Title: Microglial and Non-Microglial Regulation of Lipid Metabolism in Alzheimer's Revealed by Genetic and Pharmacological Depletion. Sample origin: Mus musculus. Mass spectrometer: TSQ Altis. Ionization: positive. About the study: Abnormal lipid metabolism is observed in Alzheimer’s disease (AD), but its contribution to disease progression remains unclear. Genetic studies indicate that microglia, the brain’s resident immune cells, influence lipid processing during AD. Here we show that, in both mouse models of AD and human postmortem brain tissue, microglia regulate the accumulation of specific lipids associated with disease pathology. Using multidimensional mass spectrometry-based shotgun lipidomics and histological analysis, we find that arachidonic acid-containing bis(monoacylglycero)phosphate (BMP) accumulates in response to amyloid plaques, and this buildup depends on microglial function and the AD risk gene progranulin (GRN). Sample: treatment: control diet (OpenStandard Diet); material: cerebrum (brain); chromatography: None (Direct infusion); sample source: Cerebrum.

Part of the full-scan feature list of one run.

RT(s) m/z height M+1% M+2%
5 959.5 2.5e5 - -
5 628.5 2.4e5 - -
6 714.4 2.5e5 - -
7 916.8 3.6e5 - -
7 941.4 3.0e5 - -
7 930.8 2.9e5 - -
7 652.9 2.8e5 - -
7 862.4 2.7e5 - -
7 514.3 2.6e5 - -
7 954.1 2.4e5 - -
8 997.1 2.6e5 - -
9 922.2 2.5e5 - -
10 710.7 4.3e5 - -
10 847.0 3.3e5 - -
10 845.3 3.2e5 - -
10 879.8 3.0e5 - -
10 866.0 2.5e5 - -
10 990.9 2.4e5 - -
10 983.0 2.4e5 - -
11 673.6 4.2e5 - -
11 887.8 3.6e5 - -
11 831.8 3.6e5 - -
11 727.5 3.2e5 - -
11 729.8 2.8e5 - -
11 718.0 2.8e5 - -
11 932.5 2.4e5 - -
12 778.3 5.5e5 - -
12 949.2 2.8e5 - -
12 894.0 2.4e5 - -
13 701.7 6.1e5 - -
13 720.6 5.7e5 - -
13 713.7 2.8e5 - -
13 668.8 2.6e5 - -
13 957.2 2.5e5 97 -
14 917.7 5.2e5 86 -
14 551.5 4.9e5 - -
14 869.0 3.7e5 - -
14 747.9 3.6e5 - -
14 611.6 3.4e5 - -
14 644.7 3.3e5 - -
